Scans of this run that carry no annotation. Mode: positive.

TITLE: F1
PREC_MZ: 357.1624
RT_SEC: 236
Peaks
107.050[100],
108.050[100],
131.062[66],
133.067[104],
145.078[71],
147.815[73],
149.048[73],
163.070[76],
167.171[74],
174.091[102],
179.109[69],
179.866[67],
185.153[69],
193.877[78],
196.082[78],
197.101[140],
209.099[66],
210.105[92],
214.966[86],
221.084[175],
235.099[538],
236.106[1000],
237.111[114],
238.119[88],
249.111[85],
251.150[81],
258.150[78],
258.956[81],
261.169[88],
274.125[74],
279.186[88],
280.200[76],
324.671[78],
326.170[71],
342.151[282],
343.146[78]
//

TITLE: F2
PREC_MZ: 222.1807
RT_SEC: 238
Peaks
94.062[166],
94.110[223],
107.076[211],
120.088[246],
120.981[234],
121.075[246],
122.104[286],
137.079[309],
150.096[246],
152.191[206],
153.043[646],
166.922[206],
167.059[549],
170.066[183],
178.159[829],
179.171[280],
180.985[252],
181.076[360],
185.069[252],
191.211[274],
192.123[234],
195.075[154],
198.064[840],
198.994[252],
199.019[154],
200.991[314],
201.997[252],
204.056[286],
204.186[337],
206.160[194],
207.095[263],
208.057[223],
208.096[406],
209.103[337],
220.069[240],
222.185[1000]
//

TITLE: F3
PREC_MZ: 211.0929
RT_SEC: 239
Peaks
66.084[160],
95.087[135],
129.038[114],
131.074[174],
137.056[238],
140.049[164],
143.078[171],
144.065[167],
144.930[121],
145.075[164],
148.018[164],
154.081[135],
156.075[125],
157.072[352],
158.920[171],
161.070[146],
166.047[107],
167.060[570],
168.031[228],
168.068[328],
169.087[192],
170.074[174],
171.083[132],
183.083[562],
184.090[904],
185.069[299],
185.092[484],
186.098[196],
193.061[203],
193.080[171],
194.071[1000],
195.081[612],
196.073[135],
204.075[100]
//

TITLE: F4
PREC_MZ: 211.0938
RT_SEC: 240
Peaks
118.061[165],
118.869[115],
128.050[112],
129.076[138],
132.069[121],
135.172[182],
140.047[141],
140.957[129],
142.067[144],
143.059[138],
144.068[153],
145.071[129],
146.084[132],
156.065[100],
156.090[115],
157.074[277],
158.070[129],
158.088[124],
165.049[144],
166.052[121],
167.063[338],
168.064[124],
169.068[191],
170.072[230],
177.047[91],
182.073[109],
183.084[241],
184.087[1000],
185.098[285],
193.066[141],
194.072[683],
195.079[318],
196.093[112]
//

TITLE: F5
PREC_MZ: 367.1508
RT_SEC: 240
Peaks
61.978[468],
119.849[395],
122.014[422],
148.001[459],
169.074[468],
197.113[468],
204.883[477],
212.110[376],
221.080[349],
229.078[404],
231.120[431],
235.104[542],
237.102[734],
245.893[367],
265.110[413],
273.129[385],
278.084[431],
279.071[871],
280.074[514],
288.334[542],
305.179[358],
307.089[349],
312.128[661],
319.130[367],
322.118[1000],
323.128[486],
323.153[440],
324.109[550],
324.137[395],
325.125[367],
325.146[550],
331.142[395],
340.099[496],
347.192[413],
351.127[358],
365.195[633]
//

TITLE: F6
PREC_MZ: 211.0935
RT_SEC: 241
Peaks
54.891[138],
69.031[151],
92.065[105],
105.069[103],
106.023[138],
109.989[108],
116.120[105],
116.895[103],
130.065[113],
134.999[100],
140.046[219],
143.054[127],
144.071[149],
147.056[111],
149.065[113],
153.031[105],
153.970[122],
155.045[103],
157.092[111],
167.065[851],
168.069[249],
174.081[105],
177.042[103],
182.068[103],
183.079[257],
184.086[1000],
185.097[240],
186.066[143],
186.093[146],
193.066[116],
194.073[865],
195.075[213],
196.082[119],
196.809[108],
197.087[178],
201.007[111]
//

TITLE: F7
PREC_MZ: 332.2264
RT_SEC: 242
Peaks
93.049[67],
105.035[126],
127.042[84],
131.064[94],
132.068[141],
133.075[147],
145.076[189],
146.103[66],
147.114[67],
149.061[177],
158.081[133],
159.082[114],
171.084[61],
173.102[96],
180.985[67],
185.123[63],
200.129[70],
201.041[78],
201.144[139],
215.089[72],
229.135[127],
233.970[64],
255.133[90],
255.155[78],
261.181[94],
269.197[132],
270.213[73],
287.216[63],
296.868[67],
297.196[1000],
298.199[228],
312.251[78],
314.222[555],
314.284[91],
315.216[241],
315.255[63]
//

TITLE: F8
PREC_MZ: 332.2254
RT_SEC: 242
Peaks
104.872[92],
109.117[77],
119.057[79],
131.058[77],
132.069[72],
133.073[286],
133.177[106],
145.077[89],
146.087[99],
149.060[197],
157.077[79],
158.083[94],
159.047[68],
159.093[98],
161.071[77],
168.134[68],
172.108[79],
178.963[79],
185.113[99],
213.136[72],
230.153[80],
260.228[92],
269.202[279],
279.182[70],
285.229[89],
288.212[68],
289.141[75],
296.217[84],
297.195[1000],
297.247[101],
298.197[304],
312.212[79],
314.222[335],
315.209[244],
315.255[99],
316.205[157]
//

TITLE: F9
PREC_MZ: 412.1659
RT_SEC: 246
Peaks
105.073[187],
151.887[214],
165.070[177],
235.088[170],
246.097[255],
248.127[187],
285.988[187],
289.074[177],
312.129[245],
314.123[194],
314.148[459],
315.075[170],
315.100[194],
316.092[483],
317.103[262],
324.124[276],
325.137[286],
328.121[197],
340.120[292],
341.128[1000],
342.124[296],
348.213[174],
350.146[265],
350.177[170],
353.109[248],
354.115[211],
356.116[408],
364.233[184],
368.188[408],
369.123[850],
370.126[354],
384.184[551],
385.188[190],
393.190[177],
394.168[269],
395.157[452]
//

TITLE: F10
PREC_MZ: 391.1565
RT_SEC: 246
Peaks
64.035[160],
111.068[112],
133.081[112],
149.025[168],
157.076[148],
158.078[252],
159.094[174],
164.955[123],
181.084[137],
182.084[134],
188.087[115],
197.105[126],
210.090[118],
211.100[134],
212.113[148],
216.046[126],
223.100[129],
231.185[154],
233.080[1000],
233.915[151],
234.092[510],
235.097[258],
236.102[137],
245.129[115],
247.106[227],
248.110[115],
259.093[207],
260.870[140],
282.806[140],
291.737[154],
307.040[120],
333.098[148],
374.124[123],
374.151[188],
374.213[118],
376.162[134]
//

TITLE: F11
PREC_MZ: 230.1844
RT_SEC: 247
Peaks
81.873[92],
91.863[166],
108.085[173],
112.958[92],
121.010[166],
130.870[92],
131.957[197],
132.068[546],
134.002[183],
137.088[194],
144.077[144],
144.191[151],
145.071[356],
145.088[137],
146.074[113],
148.958[176],
158.081[130],
171.089[162],
182.183[95],
185.128[127],
186.090[130],
186.124[155],
187.133[159],
188.136[130],
197.071[99],
198.125[109],
200.143[1000],
200.182[166],
201.149[806],
202.158[173],
215.155[338],
217.158[95]
//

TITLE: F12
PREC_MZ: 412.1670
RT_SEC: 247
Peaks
120.084[179],
235.097[165],
247.107[196],
262.130[162],
273.086[183],
282.829[190],
285.116[162],
288.109[293],
296.112[165],
300.735[193],
314.158[190],
314.998[176],
316.094[276],
325.144[248],
327.914[217],
328.155[214],
339.124[186],
339.175[162],
341.126[569],
342.130[241],
346.170[183],
351.107[269],
352.118[207],
354.110[255],
356.105[183],
362.171[176],
367.156[383],
368.104[176],
369.123[1000],
370.132[238],
379.168[196],
380.176[172],
384.185[172],
394.167[293],
395.172[552],
396.165[283]
//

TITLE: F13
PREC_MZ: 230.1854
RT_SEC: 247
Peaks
92.052[256],
112.068[219],
131.063[183],
131.971[228],
132.069[187],
134.083[215],
135.091[224],
150.967[205],
151.841[137],
162.112[146],
172.092[215],
175.811[137],
185.101[215],
185.166[187],
186.135[585],
187.133[183],
191.960[201],
196.096[174],
198.131[174],
200.145[1000],
201.150[995],
202.151[333],
203.162[247],
213.778[260],
215.155[420],
217.156[183],
228.142[155]
//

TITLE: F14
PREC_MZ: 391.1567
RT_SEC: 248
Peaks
107.041[164],
149.018[141],
157.130[138],
158.086[116],
159.055[129],
159.108[135],
170.079[119],
181.079[145],
182.081[132],
186.965[161],
194.062[132],
211.097[129],
219.076[119],
227.086[145],
233.082[595],
234.092[1000],
235.097[206],
236.106[170],
237.120[129],
238.116[164],
247.110[286],
248.109[116],
265.059[125],
269.705[132],
273.198[132],
290.946[125],
327.176[141],
329.107[125],
345.160[125],
372.269[119],
373.236[132],
374.117[119],
376.166[129],
376.203[260],
389.146[148],
389.269[122]
//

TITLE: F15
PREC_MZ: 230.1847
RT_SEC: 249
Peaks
119.060[120],
132.964[109],
142.950[61],
144.072[76],
145.074[64],
151.944[118],
159.100[97],
161.080[127],
171.074[54],
171.094[80],
182.086[127],
184.083[127],
185.101[97],
185.136[106],
186.126[151],
186.150[85],
199.134[139],
200.140[255],
201.151[111],
201.185[68],
202.150[83],
215.156[111],
215.956[97],
230.188[1000]
//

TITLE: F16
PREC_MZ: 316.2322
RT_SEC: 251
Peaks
132.068[140],
133.074[36],
145.076[97],
158.083[43],
159.091[48],
271.218[308],
272.222[73],
297.199[77],
298.205[38],
298.226[30],
299.213[1000],
300.215[204],
301.218[48]
//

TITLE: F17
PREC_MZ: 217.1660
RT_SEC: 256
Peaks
119.060[92],
131.061[129],
132.068[1000],
133.071[152],
145.076[363],
146.083[102],
159.096[30]
//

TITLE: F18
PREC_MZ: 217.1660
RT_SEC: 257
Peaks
119.059[86],
131.061[154],
132.068[1000],
133.072[128],
145.077[364],
146.083[80],
147.086[31],
159.090[48]
//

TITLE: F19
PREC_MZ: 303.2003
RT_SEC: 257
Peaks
112.091[44],
131.061[43],
132.067[143],
133.067[39],
140.964[55],
145.076[366],
146.081[107],
151.116[44],
156.206[41],
159.087[52],
171.108[65],
183.086[47],
201.145[43],
203.122[41],
210.990[40],
215.859[67],
227.074[46],
229.167[41],
233.162[45],
238.086[55],
243.203[43],
248.102[45],
249.079[46],
249.105[47],
250.089[62],
251.081[42],
257.206[203],
258.205[53],
263.052[66],
263.090[46],
269.153[38],
283.224[41],
285.071[47],
285.197[1000],
286.201[225],
287.128[57]
//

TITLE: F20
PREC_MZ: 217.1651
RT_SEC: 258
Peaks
64.958[49],
79.868[43],
104.054[47],
116.983[58],
119.058[110],
130.072[53],
131.059[220],
131.102[61],
131.948[37],
132.044[69],
132.068[1000],
133.071[84],
134.173[39],
134.966[64],
145.077[522],
146.076[246],
146.122[52],
147.090[57],
151.116[64],
155.973[75],
157.077[66],
158.078[45],
159.089[133],
169.141[62],
173.106[60],
173.965[72],
181.071[45],
183.094[61],
202.117[54]
//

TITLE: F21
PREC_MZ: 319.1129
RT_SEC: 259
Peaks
132.913[238],
159.095[292],
173.119[189],
188.128[205],
197.096[270],
198.110[211],
201.103[195],
211.097[200],
212.049[319],
224.058[200],
225.065[292],
227.110[222],
230.286[216],
234.201[243],
236.101[222],
245.086[200],
247.110[330],
251.055[211],
252.071[200],
257.208[249],
263.053[562],
264.064[1000],
265.075[740],
266.071[200],
276.974[227],
277.070[378],
283.214[216],
286.210[211],
289.080[227],
290.086[195],
297.910[189],
300.213[243],
302.891[211],
304.090[411],
304.115[292],
317.179[211]
//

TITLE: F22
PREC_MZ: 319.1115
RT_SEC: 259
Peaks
81.101[128],
109.038[151],
116.048[160],
130.052[122],
135.098[154],
147.068[131],
164.031[125],
168.062[116],
172.199[122],
186.033[128],
224.043[134],
228.229[177],
229.162[119],
237.050[163],
248.109[131],
257.109[131],
263.061[357],
263.200[128],
264.064[1000],
265.069[363],
266.073[221],
271.223[142],
272.220[166],
277.074[212],
278.081[131],
279.086[285],
289.097[116],
290.081[169],
291.082[163],
300.215[270],
302.137[119],
302.247[137],
303.089[125],
304.096[218],
316.248[151],
317.227[128]
//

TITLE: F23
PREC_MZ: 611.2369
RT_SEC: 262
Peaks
111.078[156],
120.926[167],
149.028[196],
253.120[200],
258.937[196],
289.142[378],
291.160[207],
311.092[193],
313.144[175],
323.060[160],
323.124[214],
329.142[378],
339.040[171],
389.283[160],
413.880[211],
427.157[193],
435.872[160],
443.155[185],
488.103[240],
495.069[214],
495.171[324],
496.168[335],
497.180[305],
536.202[164],
538.216[1000],
539.227[596],
540.246[204],
540.287[160],
544.050[167],
550.234[218],
551.249[185],
553.164[171],
553.218[225],
564.210[164],
592.243[164],
595.211[200]
//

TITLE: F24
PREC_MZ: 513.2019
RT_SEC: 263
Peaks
107.082[65],
133.088[96],
177.100[77],
178.121[73],
183.079[77],
187.117[65],
195.061[86],
209.082[65],
210.088[323],
211.101[81],
213.098[73],
250.092[68],
288.084[75],
289.101[65],
303.124[1000],
304.125[253],
304.174[67],
304.231[65],
305.139[67],
329.233[65],
342.873[67],
371.885[65],
376.123[65],
382.202[83],
394.246[65],
416.128[81],
417.117[71],
432.838[70],
454.151[86],
456.138[70],
473.228[74],
474.180[68],
479.169[67],
496.195[189],
497.203[177],
499.664[86]
//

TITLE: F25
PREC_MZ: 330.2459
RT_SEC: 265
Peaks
89.946[72],
105.037[72],
116.020[53],
132.069[60],
133.076[53],
135.121[49],
143.057[45],
144.870[45],
145.082[80],
146.081[58],
149.057[59],
151.836[44],
169.085[46],
171.097[46],
173.103[61],
215.154[65],
220.128[46],
232.149[45],
238.967[64],
268.303[41],
271.183[50],
285.233[187],
286.234[49],
288.118[44],
295.215[53],
303.102[59],
312.251[46],
313.109[65],
313.133[49],
313.227[1000],
313.272[67],
314.228[144],
315.232[51],
315.247[64],
316.361[64],
317.243[46]
//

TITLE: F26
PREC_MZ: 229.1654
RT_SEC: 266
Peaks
62.931[73],
82.934[84],
104.049[87],
110.936[62],
117.014[72],
119.055[89],
124.083[104],
131.059[369],
132.068[1000],
133.075[73],
134.088[70],
145.076[441],
146.084[96],
147.088[63],
156.065[72],
157.075[137],
158.085[200],
159.094[253],
160.004[75],
171.090[465],
172.099[178],
172.121[84],
173.106[116],
173.148[53],
184.096[72],
184.169[58],
227.057[82]
//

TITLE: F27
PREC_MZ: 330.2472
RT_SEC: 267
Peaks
80.970[73],
104.988[67],
105.032[67],
125.984[84],
131.063[54],
133.079[76],
145.077[98],
149.061[166],
172.941[55],
174.099[63],
176.128[86],
181.891[57],
195.097[54],
198.985[73],
211.120[65],
215.054[69],
229.168[61],
229.927[67],
231.934[52],
232.091[92],
251.043[82],
285.235[141],
286.236[101],
287.237[54],
289.903[57],
295.205[54],
297.197[38],
313.228[1000],
314.215[141],
314.243[252],
315.245[84],
328.145[46]
//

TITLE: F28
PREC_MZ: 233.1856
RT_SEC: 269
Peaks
54.028[47],
105.069[40],
109.065[49],
119.087[102],
129.072[41],
131.091[38],
132.078[42],
132.167[40],
133.064[66],
134.099[65],
143.085[57],
145.101[66],
147.114[72],
148.088[51],
150.101[40],
153.068[40],
159.081[47],
161.096[131],
162.102[40],
169.108[69],
171.095[38],
171.115[58],
174.162[40],
175.107[69],
176.110[100],
187.110[72],
188.109[147],
188.791[61],
189.120[73],
201.127[217],
202.135[43],
203.141[120],
216.986[47],
217.159[1000],
218.160[130],
231.189[38]
//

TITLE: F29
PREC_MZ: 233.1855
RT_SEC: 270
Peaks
57.014[118],
106.074[96],
115.056[97],
117.067[101],
120.090[94],
131.059[92],
132.959[94],
133.074[103],
133.099[171],
135.113[132],
144.089[114],
146.073[97],
146.103[97],
147.112[132],
150.086[118],
159.110[94],
160.120[99],
161.096[298],
163.094[108],
164.113[114],
168.979[107],
174.095[186],
175.104[235],
176.110[101],
177.127[101],
184.132[96],
187.087[164],
187.108[177],
188.107[224],
189.111[154],
189.128[149],
201.130[116],
202.128[162],
203.137[143],
217.160[1000],
218.163[145]
//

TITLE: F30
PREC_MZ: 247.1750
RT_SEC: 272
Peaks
90.867[75],
117.070[70],
119.057[89],
131.058[353],
132.068[840],
132.174[83],
133.074[83],
134.078[58],
139.923[64],
140.898[64],
141.948[104],
145.077[344],
146.079[87],
147.015[120],
148.059[73],
156.065[81],
157.100[70],
158.087[139],
159.089[195],
161.065[75],
163.017[60],
171.092[64],
173.099[79],
175.090[100],
199.123[68],
226.015[83],
227.164[93],
228.921[60],
229.138[79],
229.170[1000],
229.252[58],
230.177[355],
233.089[70],
244.977[66],
245.204[110]
//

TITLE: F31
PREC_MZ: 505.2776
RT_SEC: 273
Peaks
161.022[109],
170.051[101],
171.102[91],
175.087[114],
185.115[91],
215.154[316],
227.116[106],
228.978[104],
229.264[111],
243.150[1000],
244.155[222],
245.143[165],
247.135[111],
256.963[86],
261.162[114],
262.162[101],
286.086[91],
292.230[109],
307.905[123],
309.184[91],
335.200[289],
336.199[183],
338.963[91],
343.865[86],
344.891[89],
347.878[131],
366.845[104],
376.143[99],
382.860[89],
396.877[94],
415.009[99],
416.850[111],
446.914[121],
448.838[128],
487.282[111],
489.286[89]
//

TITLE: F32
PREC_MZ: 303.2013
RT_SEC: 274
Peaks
77.046[183],
88.915[187],
113.055[174],
130.081[230],
132.067[204],
133.078[270],
145.076[183],
145.098[204],
172.954[191],
183.081[252],
187.171[187],
188.128[178],
201.144[200],
210.058[196],
215.182[191],
219.175[548],
223.041[187],
229.135[191],
241.052[200],
243.151[209],
243.186[630],
247.088[191],
248.102[209],
249.071[339],
249.116[204],
250.084[439],
251.089[217],
263.094[257],
271.186[1000],
272.186[378],
274.089[196],
277.113[178],
285.226[578],
287.214[187],
290.119[230],
303.206[639]
//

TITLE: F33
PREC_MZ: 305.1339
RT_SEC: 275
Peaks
135.177[125],
162.046[129],
187.087[134],
187.123[122],
192.029[152],
198.069[145],
199.075[189],
199.123[127],
219.177[522],
219.206[127],
220.178[122],
232.079[162],
243.184[212],
247.067[122],
249.076[480],
250.085[1000],
251.091[582],
252.094[215],
260.087[134],
261.898[125],
262.087[180],
263.094[510],
264.097[621],
265.105[136],
271.182[305],
276.108[259],
277.111[771],
278.111[189],
285.107[286],
285.233[464],
287.234[136],
288.113[162],
288.121[138],
290.115[201],
303.119[319],
303.204[270]
//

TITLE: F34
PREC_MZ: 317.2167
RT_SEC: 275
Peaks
91.055[84],
128.968[97],
131.008[119],
131.058[81],
145.076[236],
146.103[123],
147.890[53],
153.090[70],
159.092[108],
160.087[53],
181.167[37],
188.136[88],
200.140[73],
214.966[104],
215.156[75],
215.182[81],
219.155[99],
225.146[81],
229.141[71],
237.068[55],
243.178[77],
264.276[42],
269.228[75],
271.147[70],
271.183[60],
271.216[234],
272.215[62],
273.234[77],
274.979[81],
277.120[75],
286.124[71],
297.862[40],
299.212[1000],
300.216[223],
302.154[70],
314.105[71]
//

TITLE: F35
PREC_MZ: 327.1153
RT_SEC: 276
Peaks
92.086[233],
118.051[311],
132.067[476],
133.115[515],
140.146[456],
143.081[437],
146.091[553],
159.090[447],
164.924[495],
174.136[388],
184.104[320],
193.174[437],
198.111[349],
199.139[456],
225.794[582],
233.168[398],
241.052[447],
243.159[369],
247.092[204],
258.057[485],
271.062[330],
273.955[320],
284.069[1000],
284.215[320],
285.073[902],
286.968[515],
298.061[291],
299.987[311],
307.215[301],
311.095[456],
311.208[359],
324.147[427],
325.238[864]
//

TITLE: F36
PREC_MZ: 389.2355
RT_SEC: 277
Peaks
96.071[113],
131.056[81],
132.065[100],
133.072[83],
145.081[124],
149.130[72],
156.988[73],
159.090[90],
173.111[115],
201.140[89],
217.074[70],
229.044[73],
236.829[83],
241.148[87],
243.186[1000],
243.228[217],
244.190[164],
245.191[134],
261.199[484],
262.198[239],
262.981[75],
281.203[92],
320.291[87],
321.133[77],
327.120[230],
327.975[68],
333.320[85],
334.148[92],
337.270[92],
345.094[72],
346.077[72],
350.188[72],
361.656[81],
371.231[294],
372.265[81],
373.242[85]
//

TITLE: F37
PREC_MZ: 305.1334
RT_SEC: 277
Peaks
75.899[47],
90.901[53],
132.071[45],
155.945[52],
179.069[50],
182.068[67],
201.140[47],
209.064[48],
210.066[57],
222.090[69],
226.083[57],
235.101[64],
237.068[74],
238.090[87],
247.103[78],
248.094[64],
249.079[190],
250.088[1000],
251.091[235],
252.096[74],
262.090[93],
263.094[493],
264.100[160],
271.185[57],
276.106[107],
277.108[530],
278.111[153],
285.118[69],
285.232[118],
287.125[51],
288.114[113],
288.137[125],
289.111[67],
289.138[86],
291.115[54],
303.249[96]
//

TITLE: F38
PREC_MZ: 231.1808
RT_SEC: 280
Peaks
89.036[46],
89.884[58],
92.054[48],
93.049[48],
119.059[118],
131.060[171],
131.916[62],
132.067[1000],
133.072[92],
134.062[60],
145.077[581],
146.082[103],
147.100[59],
157.080[45],
158.082[60],
159.094[65],
161.104[86],
173.103[95],
185.115[54],
187.131[59]
//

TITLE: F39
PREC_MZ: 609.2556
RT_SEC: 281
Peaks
104.994[35],
167.120[40],
184.237[37],
235.100[33],
247.100[123],
248.100[99],
251.117[33],
261.111[49],
274.122[35],
276.891[39],
288.158[38],
289.107[36],
290.154[392],
291.161[882],
292.162[142],
294.129[122],
316.156[1000],
316.204[37],
317.158[287],
318.162[84],
360.900[38],
396.207[53],
469.178[34],
494.163[47],
512.181[70],
513.185[34],
548.207[104],
549.221[40],
550.246[65],
551.244[115],
584.035[36],
591.259[460],
591.364[36],
592.262[245],
593.257[86],
594.266[33]
//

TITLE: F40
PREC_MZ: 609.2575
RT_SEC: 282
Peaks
247.097[121],
248.107[74],
290.154[243],
291.162[686],
292.164[160],
293.164[34],
294.126[55],
316.156[1000],
317.159[317],
512.185[79],
548.210[99],
549.206[35],
550.239[42],
551.240[50],
552.241[36],
591.261[399],
592.262[164],
593.262[46]
//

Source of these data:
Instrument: impact
Sample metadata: method: injection 20 uL; material: sea surface water; extract: C18 solid-phase filter
Title: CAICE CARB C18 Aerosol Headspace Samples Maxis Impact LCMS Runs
